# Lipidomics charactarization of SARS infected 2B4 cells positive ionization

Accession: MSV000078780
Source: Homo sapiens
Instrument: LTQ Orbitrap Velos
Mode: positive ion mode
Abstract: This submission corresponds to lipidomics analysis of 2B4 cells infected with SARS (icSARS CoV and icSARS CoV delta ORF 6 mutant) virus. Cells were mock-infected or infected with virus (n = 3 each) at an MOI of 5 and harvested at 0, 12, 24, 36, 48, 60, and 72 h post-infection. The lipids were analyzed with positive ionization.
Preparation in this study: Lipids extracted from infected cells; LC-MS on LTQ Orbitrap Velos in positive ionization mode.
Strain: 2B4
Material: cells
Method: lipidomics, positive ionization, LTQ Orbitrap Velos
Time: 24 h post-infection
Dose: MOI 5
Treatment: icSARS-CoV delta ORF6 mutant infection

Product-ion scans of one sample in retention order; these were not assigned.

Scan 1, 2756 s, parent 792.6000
DOMINANT [50-100%]: [651.5748]
INTERMEDIATE [10-50%]: [184.0411,650.6313,748.5615]
MINOR [0-10%]: [607.6170,652.3158,733.5715,749.5592]

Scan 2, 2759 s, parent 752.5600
DOMINANT [50-100%]: [390.2786,611.5671]
INTERMEDIATE [10-50%]: [363.2836,364.2652,392.2930,393.2927,734.5933]
MINOR [0-10%]: [360.2388,361.2695,365.2560,388.2841,389.3261,391.2783,394.3005]

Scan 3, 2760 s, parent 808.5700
DOMINANT [50-100%]: [184.0415,749.5955]
INTERMEDIATE [10-50%]: [625.6041]
MINOR [0-10%]: [184.8837,653.6545,748.6761,750.2321,764.5652]

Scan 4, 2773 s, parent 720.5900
DOMINANT [50-100%]: [184.0207]
INTERMEDIATE [10-50%]: [185.0153,579.5584]
MINOR [0-10%]: [186.0210,280.2600,479.3677]

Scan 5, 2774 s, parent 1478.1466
DOMINANT [50-100%]: [718.6455,760.6582]
INTERMEDIATE [10-50%]: [732.6544,734.6474,744.6611,774.6506]
MINOR [0-10%]: [733.6229,748.7062,758.7540,943.6801,1419.3154]

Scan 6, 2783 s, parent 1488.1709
DOMINANT [50-100%]: [744.6505]
INTERMEDIATE [10-50%]: [758.6367,770.6074]
MINOR [0-10%]: [718.6832,745.3237,927.6896]

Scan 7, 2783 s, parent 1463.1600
DOMINANT [50-100%]: [718.6687,719.6537,744.6865,745.6914]
INTERMEDIATE [10-50%]: [732.6731,733.6708,758.8882,759.7623,1404.3021]
MINOR [0-10%]: [901.7208,902.8398,927.7518,928.8125]

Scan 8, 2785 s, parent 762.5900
DOMINANT [50-100%]: [184.0152]
INTERMEDIATE [10-50%]: [184.9854,186.0193]
MINOR [0-10%]: [378.2876]

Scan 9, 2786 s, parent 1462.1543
DOMINANT [50-100%]: [718.6551,744.6746]
INTERMEDIATE [10-50%]: [732.6503,758.6982]
MINOR [0-10%]: [901.8430,927.8220,1403.2888]

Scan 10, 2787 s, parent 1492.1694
DOMINANT [50-100%]: [718.6167,774.6218]
INTERMEDIATE [10-50%]: [732.7020,744.6445,746.7191,748.7068,760.5948]
MINOR [0-10%]: [745.6721,747.7456,758.5330,786.6908,788.6363,957.8241,1433.2449]

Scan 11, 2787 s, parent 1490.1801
DOMINANT [50-100%]: [744.6613,745.6886,746.6650]
INTERMEDIATE [10-50%]: [758.6917,759.6865,760.7501,1431.2740]
MINOR [0-10%]: [718.6693,719.6600,720.6990,770.7786,771.7804,772.7797,927.7601]

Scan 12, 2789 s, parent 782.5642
DOMINANT [50-100%]: [627.6173,723.5726]
INTERMEDIATE [10-50%]: [184.0417,599.5804]
MINOR [0-10%]: [641.6133]

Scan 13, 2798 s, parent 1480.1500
DOMINANT [50-100%]: [718.7279,719.6514,720.6851,760.6495,761.6534,762.6500]
INTERMEDIATE [10-50%]: [733.7112,734.7535,735.7291,744.7644,745.7034,746.7050,774.6938,1421.2224]

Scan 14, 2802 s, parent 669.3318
DOMINANT [50-100%]: [295.2406,613.4932,652.2646]
INTERMEDIATE [10-50%]: [277.2371,340.0047]
MINOR [0-10%]: [283.3081,295.8435,311.3293,544.6807,545.6134,557.5034]

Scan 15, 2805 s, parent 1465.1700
DOMINANT [50-100%]: [718.6431,719.6453,746.6794,747.6699]
INTERMEDIATE [10-50%]: [720.6384,721.7026,744.6882,745.6475,760.7887,1406.2485]
MINOR [0-10%]: [732.6719,733.6577,761.7203,902.7390]

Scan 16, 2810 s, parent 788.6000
DOMINANT [50-100%]: [184.0437]
INTERMEDIATE [10-50%]: [185.0317,603.5856]
MINOR [0-10%]: [186.0060,729.5275]

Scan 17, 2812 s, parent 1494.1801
DOMINANT [50-100%]: [746.6499,747.6494,748.6259]
INTERMEDIATE [10-50%]: [718.6226,719.6851,720.6014,734.6007,745.6422,749.6416,760.6980,761.7614,774.7008,775.7015,776.6368]

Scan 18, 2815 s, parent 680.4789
DOMINANT [50-100%]: [624.4518]
INTERMEDIATE [10-50%]: [623.4282,662.5507,663.5558]
MINOR [0-10%]: [184.1566,309.2163,323.3618,324.3534,331.3079,394.4794,535.5635,557.6309,568.4697,655.8479]

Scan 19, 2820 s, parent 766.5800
DOMINANT [50-100%]: [625.5626,707.5363]
INTERMEDIATE [10-50%]: [184.0305]
MINOR [0-10%]: [379.2913,708.1675,723.5476]

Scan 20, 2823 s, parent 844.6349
DOMINANT [50-100%]: [182.1215,785.6096]
INTERMEDIATE [10-50%]: [659.6581,784.6136]
MINOR [0-10%]: [184.0348,660.6583,703.7540,783.6841,786.5614,826.4269]

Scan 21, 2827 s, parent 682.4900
DOMINANT [50-100%]: [264.2448,502.6114,536.4885,558.6359,665.5139]
INTERMEDIATE [10-50%]: [283.3403,311.3034,345.2412,504.4941,520.6097,664.5876,673.7542]
MINOR [0-10%]: [280.3292,383.2558]

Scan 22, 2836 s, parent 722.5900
DOMINANT [50-100%]: [184.0207]
INTERMEDIATE [10-50%]: [185.0212,186.0460,663.4958]
MINOR [0-10%]: [364.2670]

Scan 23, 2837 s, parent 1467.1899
DOMINANT [50-100%]: [720.6650,721.6633,746.6775,747.6901]
INTERMEDIATE [10-50%]: [734.6329,735.6675,748.7499,760.7259,761.6955,1408.1953]
MINOR [0-10%]: [719.6984,903.7758,904.7277,930.7749]

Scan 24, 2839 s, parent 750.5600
DOMINANT [50-100%]: [364.2615,387.2733,390.2823,392.3168]
INTERMEDIATE [10-50%]: [184.0390,185.0367,359.2419,361.2900,609.6747,732.6147]
MINOR [0-10%]: [186.0296,187.0187,266.2521,365.2704]

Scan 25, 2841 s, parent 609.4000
DOMINANT [50-100%]: [553.3651]
INTERMEDIATE [10-50%]: [497.3200,552.4503]
MINOR [0-10%]: [496.3208,554.0707]

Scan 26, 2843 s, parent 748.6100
DOMINANT [50-100%]: [184.0406]
INTERMEDIATE [10-50%]: [185.0130,186.0241]
MINOR [0-10%]: [364.3411]

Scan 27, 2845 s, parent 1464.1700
DOMINANT [50-100%]: [718.6036,746.6339]
INTERMEDIATE [10-50%]: [720.6413,744.6232,760.6760]
MINOR [0-10%]: [719.6571,732.6866,745.9335,758.6859,901.7957,929.7463,1405.2125]

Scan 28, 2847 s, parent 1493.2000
DOMINANT [50-100%]: [746.6790,747.6697]
INTERMEDIATE [10-50%]: [760.6713,761.6827]
MINOR [0-10%]: [720.5883,721.7372,772.6644,773.7330,929.8450,930.7495,1434.3030]

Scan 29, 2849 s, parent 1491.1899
DOMINANT [50-100%]: [744.6597,745.6484,746.7033,747.6821]
INTERMEDIATE [10-50%]: [758.7125,759.6405,760.7822,772.7671,773.6981,1432.2416]
MINOR [0-10%]: [719.7014,720.6393,770.7430,928.8193]

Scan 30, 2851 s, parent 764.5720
DOMINANT [50-100%]: [378.3009,623.5617]
INTERMEDIATE [10-50%]: [184.0371,185.0176,186.0687,387.3281,392.3295,404.3517,663.5060,746.6527]
MINOR [0-10%]: [361.3306,373.3343,406.4092,579.6360]

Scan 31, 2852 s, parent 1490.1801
DOMINANT [50-100%]: [744.6274,746.6462]
INTERMEDIATE [10-50%]: [720.6068,758.7090,772.7491]
MINOR [0-10%]: [718.6621,745.6671,760.6407,770.6802,927.7550,929.7241,1431.3063]

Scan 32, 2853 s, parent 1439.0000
DOMINANT [50-100%]: [718.6409,719.6259,720.6296,721.6340]
INTERMEDIATE [10-50%]: [733.6870,735.6453]
MINOR [0-10%]: [693.7593,732.7043,734.7654,746.6920,901.8784,902.7261,904.1956,1380.1934]

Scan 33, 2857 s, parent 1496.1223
DOMINANT [50-100%]: [747.6758,748.6892,749.6796]
INTERMEDIATE [10-50%]: [720.6428,721.7139,722.7533,735.6830,746.7180,750.6927,761.8265,762.8174,775.7574,776.7805,1437.2983]

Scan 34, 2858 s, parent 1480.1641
DOMINANT [50-100%]: [720.6473,760.6212]
INTERMEDIATE [10-50%]: [734.6215,746.7309,774.7092]
MINOR [0-10%]: [719.6464,747.6410,748.7272,761.6248,762.5117,943.8000,1421.2256]

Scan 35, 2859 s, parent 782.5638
DOMINANT [50-100%]: [184.0284,627.5885,641.6092,723.5452]
INTERMEDIATE [10-50%]: [599.5480]

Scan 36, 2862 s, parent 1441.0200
DOMINANT [50-100%]: [720.6482,721.6529]
INTERMEDIATE [10-50%]: [734.6813,735.7206]
MINOR [0-10%]: [722.7196,903.7762,904.7969,1382.2195]

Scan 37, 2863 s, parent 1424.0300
DOMINANT [50-100%]: [706.7281,718.6816,720.6825,721.6571]
INTERMEDIATE [10-50%]: [703.8350,704.5806,717.8070,719.5725,746.6777,845.8114,887.7787,901.7500,903.7499,1365.2175]

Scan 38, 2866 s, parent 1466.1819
DOMINANT [50-100%]: [720.6548,746.6653]
INTERMEDIATE [10-50%]: [734.6756,760.6855]
MINOR [0-10%]: [719.9595,721.7946,745.8146,747.6567,805.7418,903.7140,929.7196,1407.2388]

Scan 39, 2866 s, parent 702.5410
DOMINANT [50-100%]: [364.3016]
INTERMEDIATE [10-50%]: [339.3233,390.3146,684.6115]

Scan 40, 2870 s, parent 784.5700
DOMINANT [50-100%]: [184.0266]
INTERMEDIATE [10-50%]: [724.5574,725.5641]
MINOR [0-10%]: [185.0039,600.5641,629.6140,643.6293]

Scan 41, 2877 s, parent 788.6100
DOMINANT [50-100%]: [184.0284]
INTERMEDIATE [10-50%]: [185.0218,603.5869]
MINOR [0-10%]: [186.0118]

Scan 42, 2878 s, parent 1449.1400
DOMINANT [50-100%]: [746.7438,929.7650]
INTERMEDIATE [10-50%]: [703.6223,705.6184,733.7841,744.7761,747.6505,760.6962,850.5442,943.6594]
MINOR [0-10%]: [719.6278,731.6298,886.6539,1374.9780]

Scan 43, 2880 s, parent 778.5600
DOMINANT [50-100%]: [390.2761,392.2994,393.2953,394.2770]
INTERMEDIATE [10-50%]: [364.2571,385.2720,386.2779,387.2935,389.2977,415.3110,637.5891,760.6055]

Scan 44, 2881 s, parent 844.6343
DOMINANT [50-100%]: [182.1225]
INTERMEDIATE [10-50%]: [659.6321,785.7153]
MINOR [0-10%]: [703.5679,784.6304,786.6675]

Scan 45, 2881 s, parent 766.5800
DOMINANT [50-100%]: [625.5695]
INTERMEDIATE [10-50%]: [184.0298,707.5611]
MINOR [0-10%]: [378.2935,526.3743,723.5493]

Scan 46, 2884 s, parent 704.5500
DOMINANT [50-100%]: [184.0731,340.2924]
INTERMEDIATE [10-50%]: [339.2890,341.2950]
MINOR [0-10%]: [95.0854,185.0767,266.2837,267.2870,364.2609,365.2641,366.2655]

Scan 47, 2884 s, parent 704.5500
DOMINANT [50-100%]: [364.2808,365.2747,366.2812]
INTERMEDIATE [10-50%]: [184.0399,339.3041,340.3110,341.3073,686.6042]
MINOR [0-10%]: [391.2903,392.2805,563.5546]

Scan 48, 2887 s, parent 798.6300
DOMINANT [50-100%]: [184.0426]
INTERMEDIATE [10-50%]: [185.0198,755.5536]
MINOR [0-10%]: [186.0023,657.6046,675.5795,739.5479]

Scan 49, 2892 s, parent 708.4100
DOMINANT [50-100%]: [352.3466,691.3054]
INTERMEDIATE [10-50%]: [184.0002,185.0561,321.9630,322.9694,334.3157,351.3444,663.4811]
MINOR [0-10%]: [186.0142,266.3361,333.3159,610.6979]

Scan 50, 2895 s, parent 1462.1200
DOMINANT [50-100%]: [718.6331,744.6624]
INTERMEDIATE [10-50%]: [716.5822,720.6871,730.7007,742.6978,746.7634,758.7286]
MINOR [0-10%]: [732.6980,734.6902,770.7253,772.5632,927.9891,1403.1680]

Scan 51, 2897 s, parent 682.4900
DOMINANT [50-100%]: [562.5656,584.5311,665.6690]
INTERMEDIATE [10-50%]: [264.3078,283.2384,441.3111,442.3285,502.5219,520.6095,626.5354,664.6957]
MINOR [0-10%]: [311.3714,544.6541,673.6667]

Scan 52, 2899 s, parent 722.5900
DOMINANT [50-100%]: [184.0730]
INTERMEDIATE [10-50%]: [185.0767,186.0775]

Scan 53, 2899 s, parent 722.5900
DOMINANT [50-100%]: [184.0435]
INTERMEDIATE [10-50%]: [185.0436,186.0759,663.5226]
MINOR [0-10%]: [364.3896]

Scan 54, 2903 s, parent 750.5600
DOMINANT [50-100%]: [364.2648,390.2682]
INTERMEDIATE [10-50%]: [184.0017,359.2380,361.2423,387.2972,392.2936,609.5675,707.5518,732.5783]
MINOR [0-10%]: [185.0892,186.0948,266.2600,365.2552]

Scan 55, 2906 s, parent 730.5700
DOMINANT [50-100%]: [390.2947,391.2718,392.2838]
INTERMEDIATE [10-50%]: [184.0330,339.3053,340.2824,341.2988,589.5823,712.6188]

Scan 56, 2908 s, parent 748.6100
DOMINANT [50-100%]: [184.0332]
INTERMEDIATE [10-50%]: [185.0312,186.0408,364.2667]
MINOR [0-10%]: [385.2856,730.5766]

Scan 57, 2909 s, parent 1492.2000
DOMINANT [50-100%]: [746.6676]
INTERMEDIATE [10-50%]: [760.7537,772.6712]
MINOR [0-10%]: [720.6036,732.6120,745.6467,747.6707,748.7198,929.7733,1433.2958]

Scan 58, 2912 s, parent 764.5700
DOMINANT [50-100%]: [184.0732]
INTERMEDIATE [10-50%]: [185.0768,186.0777,387.2886]
MINOR [0-10%]: [102.1276,187.0813,378.2744]

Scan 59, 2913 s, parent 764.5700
DOMINANT [50-100%]: [378.2900,623.5582]
INTERMEDIATE [10-50%]: [184.0196,185.0162,186.0088,359.2621,387.2740,406.3250,746.5842]
MINOR [0-10%]: [392.3260,404.3664,579.5784]

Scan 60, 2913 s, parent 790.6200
DOMINANT [50-100%]: [184.0394,605.6127]
INTERMEDIATE [10-50%]: [184.9915,649.5920]
MINOR [0-10%]: [186.0379,406.3387,731.6260,747.5452]

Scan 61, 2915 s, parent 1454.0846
DOMINANT [50-100%]: [720.6550,734.6392]
INTERMEDIATE [10-50%]: [719.8303,721.5809,722.7929,733.5984,735.6954,747.7419,748.6669]
MINOR [0-10%]: [707.6237,732.6329,746.7820,903.7411,917.7773]

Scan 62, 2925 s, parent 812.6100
DOMINANT [50-100%]: [184.0215]
INTERMEDIATE [10-50%]: [627.5662,752.6007]
MINOR [0-10%]: [185.0051,753.5989]

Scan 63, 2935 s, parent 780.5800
DOMINANT [50-100%]: [392.3137,393.3078,639.6229]
INTERMEDIATE [10-50%]: [184.0296,387.3027,388.3109,389.3294,394.3207,418.3264,419.3324,420.3224,611.5913,638.6258,762.6550]

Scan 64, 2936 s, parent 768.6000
DOMINANT [50-100%]: [627.5774]
INTERMEDIATE [10-50%]: [184.0342,709.5772]
MINOR [0-10%]: [628.3367]

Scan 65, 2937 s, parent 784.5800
DOMINANT [50-100%]: [184.0074]
INTERMEDIATE [10-50%]: [629.5854,643.6033,724.5574,725.5572]
MINOR [0-10%]: [184.9142,600.5370]

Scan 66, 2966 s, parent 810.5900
DOMINANT [50-100%]: [751.6182]
INTERMEDIATE [10-50%]: [184.0609,627.6150]

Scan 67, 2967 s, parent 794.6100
DOMINANT [50-100%]: [184.0309,653.6066]
INTERMEDIATE [10-50%]: [735.6104]
MINOR [0-10%]: [184.9098,526.3864,654.2226]

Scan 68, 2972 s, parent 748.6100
DOMINANT [50-100%]: [184.0377]
INTERMEDIATE [10-50%]: [185.0198,364.2706,385.2918]
MINOR [0-10%]: [186.0496,730.5554]

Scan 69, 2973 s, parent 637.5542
DOMINANT [50-100%]: [307.2648]
INTERMEDIATE [10-50%]: [581.3082,619.5710]
MINOR [0-10%]: [213.1329,289.2642,305.2966,309.2391,311.2002,313.2915,331.3143,503.0902,582.2498,620.5574,628.9551]

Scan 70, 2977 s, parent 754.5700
DOMINANT [50-100%]: [613.6033]
INTERMEDIATE [10-50%]: [362.2852,392.3190,393.3199,394.3243,736.6361]
MINOR [0-10%]: [361.2817,363.2823,418.3367,614.2677]

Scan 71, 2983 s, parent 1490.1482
DOMINANT [50-100%]: [744.6876,746.6720,772.6921]
INTERMEDIATE [10-50%]: [718.7792,720.7861,730.8221,732.7659,745.7081,758.6987,760.6974,770.7363,784.6998,901.6423,1431.2238]

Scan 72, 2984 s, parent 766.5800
DOMINANT [50-100%]: [378.2575,625.5709]
INTERMEDIATE [10-50%]: [184.0208,389.2952,406.3026,707.5463,748.6143]
MINOR [0-10%]: [185.0284,361.2446,392.3076,526.3553,611.5942,723.5161]

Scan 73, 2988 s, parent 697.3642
DOMINANT [50-100%]: [323.3138,680.2858]
INTERMEDIATE [10-50%]: [305.2910,340.0187]

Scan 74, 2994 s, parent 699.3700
DOMINANT [50-100%]: [323.3264,682.3165]
INTERMEDIATE [10-50%]: [305.2848,324.3128,325.3333,340.0328,342.0548]
MINOR [0-10%]: [306.2524,307.3476,341.1167,680.8694]

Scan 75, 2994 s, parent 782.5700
DOMINANT [50-100%]: [641.6075,723.5393]
INTERMEDIATE [10-50%]: [184.0216,599.5383,627.6061,640.6299]
MINOR [0-10%]: [639.6006,642.2729,722.6790]

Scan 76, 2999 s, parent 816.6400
DOMINANT [50-100%]: [184.0191]
INTERMEDIATE [10-50%]: [185.0276,757.5633]
MINOR [0-10%]: [186.0219,432.3416,631.6405,675.6848,773.6210]

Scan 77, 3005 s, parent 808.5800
DOMINANT [50-100%]: [184.0042]
INTERMEDIATE [10-50%]: [667.6204,749.5593]
MINOR [0-10%]: [537.5439,625.5617,639.6752,653.5876,748.5835]

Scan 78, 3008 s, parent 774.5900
DOMINANT [50-100%]: [184.0453,633.6378]
INTERMEDIATE [10-50%]: [390.3185,731.5798]
MINOR [0-10%]: [185.0441,385.2857,631.6865,632.6439,651.5678]

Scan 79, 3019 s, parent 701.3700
DOMINANT [50-100%]: [325.3082,684.2055]
INTERMEDIATE [10-50%]: [183.9954,323.3158,324.4016,326.3465,342.0388,364.3327,365.3349,645.6111]
MINOR [0-10%]: [306.3406,307.3122,337.3268,338.2981]

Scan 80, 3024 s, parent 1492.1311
DOMINANT [50-100%]: [732.5845,746.6857,760.6907]
INTERMEDIATE [10-50%]: [605.6672,720.5381,734.7385,745.6956,747.7277,772.7941,774.7701,1433.2172]
MINOR [0-10%]: [758.7017,786.7083,972.7382]

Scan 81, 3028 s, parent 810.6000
DOMINANT [50-100%]: [184.0339,751.5841]
INTERMEDIATE [10-50%]: [627.6005]
MINOR [0-10%]: [625.5964,655.6263,669.6496,750.6050]

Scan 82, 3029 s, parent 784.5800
DOMINANT [50-100%]: [184.0278]
INTERMEDIATE [10-50%]: [643.6132,724.5779,725.5771]
MINOR [0-10%]: [184.9889,600.5513,601.5619,629.5794,741.5481]

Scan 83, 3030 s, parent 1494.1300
DOMINANT [50-100%]: [734.6342,760.6246]
INTERMEDIATE [10-50%]: [706.6252,732.6853,733.6678,746.6828,747.6196,748.6499,761.6759,762.7784,774.8104,788.6901,1435.2808]
MINOR [0-10%]: [720.7229]

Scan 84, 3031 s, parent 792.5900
DOMINANT [50-100%]: [184.0434,651.6257]
INTERMEDIATE [10-50%]: [185.0196,387.3291,406.3242,607.6133]
MINOR [0-10%]: [186.0261,378.2727,407.3897,415.4301,637.5832,733.5878,774.5536]

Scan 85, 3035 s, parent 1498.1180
DOMINANT [50-100%]: [735.7454,763.7144,1351.9825]
INTERMEDIATE [10-50%]: [605.5287,732.9577,734.6127,736.7434,749.7506,762.7927,764.6523,776.6869,778.7829,947.9025,971.9487]

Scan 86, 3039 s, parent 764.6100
DOMINANT [50-100%]: [184.0341]
INTERMEDIATE [10-50%]: [185.0187,186.0114]
MINOR [0-10%]: [623.5364]

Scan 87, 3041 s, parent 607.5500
DOMINANT [50-100%]: [551.3532]
INTERMEDIATE [10-50%]: [265.2331,266.2358,267.2225]
MINOR [0-10%]: [247.2115,248.2240,268.2402,321.2776,322.2739,495.2990,532.5786]

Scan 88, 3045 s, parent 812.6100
DOMINANT [50-100%]: [184.0228]
INTERMEDIATE [10-50%]: [627.5838,752.5844,753.6097]
MINOR [0-10%]: [184.9999,628.5775,629.5745,793.7264,794.7090]

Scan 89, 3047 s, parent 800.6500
DOMINANT [50-100%]: [184.0434]
INTERMEDIATE [10-50%]: [185.0291,757.6039]
MINOR [0-10%]: [186.0276,659.6268,741.5610]

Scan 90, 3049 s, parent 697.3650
DOMINANT [50-100%]: [323.3159,680.2819]
INTERMEDIATE [10-50%]: [305.3175,340.0189]

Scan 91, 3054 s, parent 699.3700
DOMINANT [50-100%]: [323.3168,682.2715]
INTERMEDIATE [10-50%]: [305.3182,324.3248,325.3174,342.0215]
MINOR [0-10%]: [306.3442,307.3441,340.1900,341.0914]
